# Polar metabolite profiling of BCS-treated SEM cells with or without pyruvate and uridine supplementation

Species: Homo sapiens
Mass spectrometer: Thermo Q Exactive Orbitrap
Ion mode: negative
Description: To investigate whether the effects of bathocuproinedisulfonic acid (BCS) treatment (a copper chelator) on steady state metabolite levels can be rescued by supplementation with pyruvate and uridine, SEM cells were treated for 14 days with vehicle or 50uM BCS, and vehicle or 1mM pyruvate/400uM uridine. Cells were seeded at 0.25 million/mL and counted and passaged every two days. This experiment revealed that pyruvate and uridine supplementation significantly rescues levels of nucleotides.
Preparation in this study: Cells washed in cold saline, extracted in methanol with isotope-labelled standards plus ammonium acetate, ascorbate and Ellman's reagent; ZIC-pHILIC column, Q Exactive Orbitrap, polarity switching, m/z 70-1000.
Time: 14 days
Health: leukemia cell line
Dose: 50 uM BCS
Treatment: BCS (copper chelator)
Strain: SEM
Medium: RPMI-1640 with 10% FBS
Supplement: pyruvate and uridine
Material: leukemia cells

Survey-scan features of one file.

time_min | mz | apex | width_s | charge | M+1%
0.15 | 91.022 | 2.1e6 | 8 | - | -
0.36 | 91.022 | 2.1e6 | 11 | - | -
0.62 | 91.022 | 2.2e6 | 14 | - | -
0.83 | 91.022 | 2.1e6 | 10 | - | -
0.95 | 94.981 | 1.7e6 | 53 | - | -
1.28 | 91.022 | 2.5e6 | 8 | - | -
1.33 | 94.981 | 1.9e6 | 20 | - | -
1.44 | 91.022 | 2.1e6 | 17 | - | -
1.59 | 94.981 | 1.8e6 | 16 | - | -
1.75 | 91.022 | 2.2e6 | 22 | - | -
1.77 | 885.555 | 9.6e6 | 7 | 1 | 54
1.77 | 883.540 | 1.5e6 | 7 | 1 | 55
1.77 | 484.305 | 1.4e6 | 6 | 1 | 24
1.79 | 339.200 | 6.2e6 | 7 | 1 | 20
1.79 | 654.304 | 4.0e6 | 6 | 1 | 29
1.79 | 325.184 | 2.7e7 | 7 | 1 | 18
1.79 | 788.550 | 5.9e6 | 9 | 1 | 44
1.79 | 284.259 | 1.7e6 | 6 | 1 | 18
1.79 | 312.291 | 1.6e6 | 6 | 1 | 22
1.81 | 311.169 | 3.5e7 | 8 | 1 | 19
1.82 | 283.264 | 8.4e6 | 9 | - | -
1.82 | 766.545 | 2.4e6 | 12 | 1 | 56
1.82 | 735.175 | 1.9e6 | 9 | - | -
1.84 | 297.153 | 2.0e7 | 8 | 1 | 16
1.86 | 255.233 | 1.3e7 | 10 | 1 | 20
1.86 | 422.937 | 1.5e6 | 10 | - | -
1.89 | 379.007 | 3.8e8 | 9 | 1 | 16
1.89 | 422.996 | 3.6e8 | 9 | 1 | 19
1.89 | 226.018 | 8.1e7 | 9 | 1 | 9
1.89 | 333.014 | 5.0e7 | 9 | 1 | 17
1.89 | 153.997 | 4.8e7 | 10 | 1 | 6
1.89 | 306.985 | 3.4e7 | 9 | 1 | 11
1.89 | 350.975 | 3.3e7 | 9 | 1 | 13
1.89 | 847.006 | 3.0e7 | 9 | 1 | 37
1.89 | 242.013 | 2.1e7 | 9 | 1 | 11
1.89 | 152.989 | 7.2e6 | 10 | - | -
1.89 | 347.034 | 5.9e6 | 9 | 1 | 12
1.89 | 364.987 | 4.8e6 | 7 | 1 | 15
1.89 | 454.968 | 4.7e6 | 10 | 1 | 20
1.89 | 332.006 | 4.3e6 | 9 | - | -
1.89 | 349.009 | 3.4e6 | 9 | 1 | 23
1.89 | 180.012 | 2.4e6 | 9 | - | -
1.89 | 276.987 | 1.9e6 | 7 | 1 | 12
1.89 | 260.992 | 1.8e6 | 9 | 1 | 15
1.89 | 265.029 | 1.7e6 | 9 | 1 | 11
1.89 | 275.979 | 1.6e6 | 7 | - | -
1.91 | 374.245 | 5.6e6 | 9 | 1 | 22
1.92 | 408.981 | 2.7e6 | 8 | 1 | 21
1.92 | 169.992 | 2.2e6 | 12 | - | -
1.92 | 846.593 | 1.7e6 | 18 | - | -
1.93 | 364.989 | 4.0e6 | 4 | - | -
1.93 | 379.047 | 1.4e6 | 10 | - | -
1.94 | 293.176 | 5.1e6 | 9 | 1 | 22
1.94 | 274.002 | 2.1e6 | 6 | - | -
1.94 | 309.171 | 2.0e6 | 8 | 1 | 17
1.96 | 820.575 | 2.5e6 | 21 | 1 | 47
1.96 | 94.980 | 2.0e6 | 45 | - | -
1.96 | 199.170 | 1.6e6 | 13 | - | -
1.98 | 547.962 | 1.3e7 | 9 | 1 | 25
2.01 | 763.566 | 1.6e6 | 13 | 1 | 42
2.04 | 171.139 | 3.2e6 | 12 | 1 | 11
2.06 | 157.123 | 1.3e7 | 7 | 1 | 9
2.11 | 192.049 | 9.2e6 | 7 | 1 | 10
2.11 | 333.092 | 6.8e6 | 7 | 1 | 18
2.11 | 165.041 | 3.6e6 | 9 | 1 | 5
2.11 | 289.102 | 2.1e6 | 7 | 1 | 17
2.14 | 143.108 | 6.0e6 | 9 | 1 | 8
2.23 | 242.176 | 3.0e7 | 6 | 1 | 14
2.24 | 457.053 | 2.5e6 | 6 | 1 | 23
2.26 | 129.092 | 6.0e6 | 6 | 1 | 8
2.26 | 153.023 | 1.8e6 | 6 | 1 | 4
2.31 | 228.160 | 3.5e6 | 5 | 1 | 12
2.36 | 135.056 | 2.4e7 | 7 | 1 | 8
2.36 | 155.986 | 2.2e7 | 7 | 1 | 7
2.36 | 129.056 | 1.0e7 | 7 | 1 | 6
2.36 | 115.076 | 7.6e6 | 6 | 1 | 6
2.36 | 125.988 | 4.5e6 | 7 | 1 | 6
2.36 | 199.976 | 3.6e6 | 7 | 1 | 8
2.36 | 161.036 | 3.2e6 | 7 | 1 | 9
2.36 | 165.067 | 2.0e6 | 7 | 1 | 10
2.36 | 141.983 | 1.9e6 | 6 | - | -
2.36 | 237.051 | 1.7e6 | 4 | 1 | 12
2.36 | 121.041 | 1.6e6 | 6 | - | -
2.38 | 259.031 | 7.5e6 | 6 | 2 | 30
2.41 | 94.980 | 1.8e6 | 5 | - | -
2.56 | 94.980 | 2.0e6 | 9 | - | -
2.61 | 138.020 | 1.8e6 | 24 | - | -
2.69 | 91.022 | 3.2e6 | 51 | 1 | 2
2.79 | 138.020 | 2.0e6 | 14 | - | -
2.81 | 170.001 | 9.0e6 | 14 | 1 | 7
2.91 | 148.994 | 4.3e7 | 87 | 1 | 8
2.91 | 120.999 | 1.0e7 | 59 | 1 | 4
2.94 | 193.008 | 1.1e7 | 136 | 1 | 9
2.94 | 259.031 | 5.7e6 | 26 | 2 | 32
2.94 | 94.980 | 2.1e6 | 6 | - | -
2.96 | 178.992 | 6.9e7 | 81 | 1 | 8
2.96 | 222.982 | 1.9e7 | 60 | 1 | 9
2.96 | 446.971 | 1.6e7 | 56 | 1 | 19
2.96 | 164.989 | 5.5e6 | 113 | 1 | 8
2.96 | 138.020 | 2.1e6 | 11 | - | -
2.96 | 161.989 | 1.6e6 | 36 | - | -
2.99 | 147.020 | 2.5e6 | 56 | - | -
2.99 | 150.002 | 1.4e6 | 87 | 1 | 9
3.11 | 121.029 | 1.9e6 | 12 | - | -
3.14 | 91.022 | 2.7e6 | 17 | 1 | 2
3.26 | 381.970 | 1.3e6 | 25 | - | -
3.34 | 410.960 | 9.8e6 | 16 | 1 | 15
3.36 | 94.980 | 2.3e6 | 41 | - | -
3.38 | 458.909 | 1.9e7 | 36 | 1 | 17
3.39 | 91.022 | 2.7e6 | 28 | - | -
3.39 | 319.969 | 2.4e6 | 14 | 1 | 17
3.41 | 124.991 | 2.3e6 | 13 | - | -
3.41 | 161.989 | 1.5e6 | 47 | - | -
3.44 | 110.991 | 3.9e6 | 10 | - | -
3.49 | 138.986 | 2.7e6 | 10 | - | -
3.51 | 365.975 | 3.1e6 | 30 | - | -
3.51 | 854.888 | 1.5e6 | 16 | 1 | 39
3.54 | 120.999 | 8.4e6 | 9 | - | -
3.56 | 138.020 | 2.3e6 | 31 | - | -
3.59 | 170.958 | 1.5e6 | 46 | - | -
3.61 | 426.937 | 1.8e8 | 43 | 1 | 17
3.61 | 338.958 | 4.5e6 | 44 | - | -
3.66 | 292.964 | 8.7e6 | 44 | - | -
3.66 | 382.947 | 2.2e6 | 44 | - | -
3.68 | 228.951 | 1.0e7 | 58 | - | -
3.68 | 110.991 | 9.0e6 | 15 | - | -
3.68 | 129.019 | 7.1e6 | 12 | 1 | 5
3.68 | 124.994 | 3.5e6 | 19 | - | -
3.71 | 289.953 | 2.3e6 | 38 | 1 | 10
3.73 | 139.989 | 2.9e6 | 9 | - | -
3.76 | 126.968 | 8.9e6 | 60 | - | -
3.78 | 268.046 | 1.5e6 | 28 | - | -
3.78 | 110.991 | 1.3e7 | 6 | - | -
3.78 | 395.173 | 1.6e6 | 7 | - | -
3.81 | 184.961 | 6.4e7 | 62 | 1 | 7
3.81 | 139.989 | 5.9e6 | 4 | - | -
3.81 | 258.092 | 1.5e6 | 8 | - | -
3.83 | 395.007 | 2.7e6 | 12 | - | -
3.83 | 291.957 | 1.7e6 | 50 | - | -
3.83 | 154.963 | 2.2e7 | 62 | 1 | 7
3.83 | 823.916 | 1.8e6 | 47 | - | -
3.85 | 186.957 | 6.3e6 | 59 | - | -
3.87 | 394.761 | 1.5e6 | 10 | - | -
3.88 | 149.997 | 2.0e6 | 16 | - | -
3.88 | 106.996 | 1.5e6 | 10 | - | -
3.90 | 139.989 | 8.9e6 | 6 | - | -
3.93 | 395.172 | 2.6e6 | 3 | - | -
3.93 | 123.009 | 1.8e6 | 50 | - | -
3.95 | 812.922 | 1.4e6 | 35 | - | -
3.98 | 258.096 | 1.8e6 | 3 | - | -
4.00 | 394.756 | 2.7e6 | 6 | - | -
4.00 | 257.870 | 3.5e6 | 10 | - | -
4.00 | 94.996 | 1.9e6 | 19 | - | -
4.02 | 258.010 | 3.9e6 | 10 | - | -
4.03 | 395.167 | 2.3e6 | 9 | - | -
4.07 | 822.913 | 3.9e6 | 62 | - | -
4.07 | 142.963 | 3.0e6 | 46 | - | -
4.07 | 106.996 | 2.5e6 | 9 | - | -
4.07 | 87.996 | 1.8e6 | 7 | - | -
4.07 | 153.988 | 1.5e6 | 22 | - | -
4.07 | 824.910 | 1.5e6 | 35 | - | -
4.09 | 394.896 | 2.0e6 | 18 | - | -
4.10 | 148.994 | 1.4e7 | 34 | - | -
4.12 | 122.991 | 3.1e7 | 28 | - | -
4.12 | 394.764 | 2.4e6 | 15 | - | -
4.12 | 205.974 | 1.5e6 | 7 | - | -
4.14 | 395.035 | 2.7e6 | 15 | - | -
4.15 | 140.982 | 8.7e6 | 23 | - | -
4.17 | 395.186 | 1.7e6 | 7 | - | -
4.17 | 258.098 | 1.6e6 | 7 | - | -
4.17 | 94.996 | 2.5e6 | 10 | - | -
4.22 | 201.021 | 2.1e6 | 25 | - | -
4.25 | 138.020 | 1.9e7 | 29 | - | -
4.25 | 140.982 | 9.1e6 | 6 | - | -
4.25 | 394.987 | 5.4e6 | 6 | - | -
4.25 | 257.872 | 5.2e6 | 12 | - | -
4.25 | 258.087 | 3.3e6 | 4 | - | -
4.27 | 110.991 | 2.5e7 | 13 | - | -
4.29 | 124.994 | 8.0e6 | 120 | - | -
4.29 | 395.178 | 3.3e6 | 10 | - | -
4.29 | 123.994 | 3.1e6 | 66 | - | -
4.29 | 153.988 | 1.7e6 | 7 | - | -
4.31 | 258.010 | 5.5e6 | 16 | - | -
4.31 | 257.945 | 2.2e6 | 25 | - | -
4.32 | 173.007 | 1.6e6 | 40 | - | -
4.34 | 197.481 | 1.5e6 | 10 | - | -
4.37 | 110.991 | 2.5e7 | 6 | - | -
4.37 | 138.991 | 2.1e6 | 9 | - | -
4.37 | 202.987 | 1.5e6 | 25 | - | -
4.37 | 214.995 | 1.4e6 | 7 | - | -
4.37 | 108.003 | 1.4e6 | 21 | - | -
4.39 | 258.009 | 6.8e6 | 22 | - | -
4.39 | 257.869 | 4.4e6 | 3 | - | -
4.39 | 87.996 | 2.7e6 | 16 | - | -
4.39 | 106.996 | 2.5e6 | 18 | - | -
4.39 | 153.988 | 2.0e6 | 15 | - | -
4.42 | 206.990 | 1.5e6 | 35 | - | -
4.44 | 174.002 | 2.3e6 | 22 | - | -
4.44 | 139.023 | 1.8e6 | 28 | - | -
4.47 | 110.991 | 2.6e7 | 6 | - | -
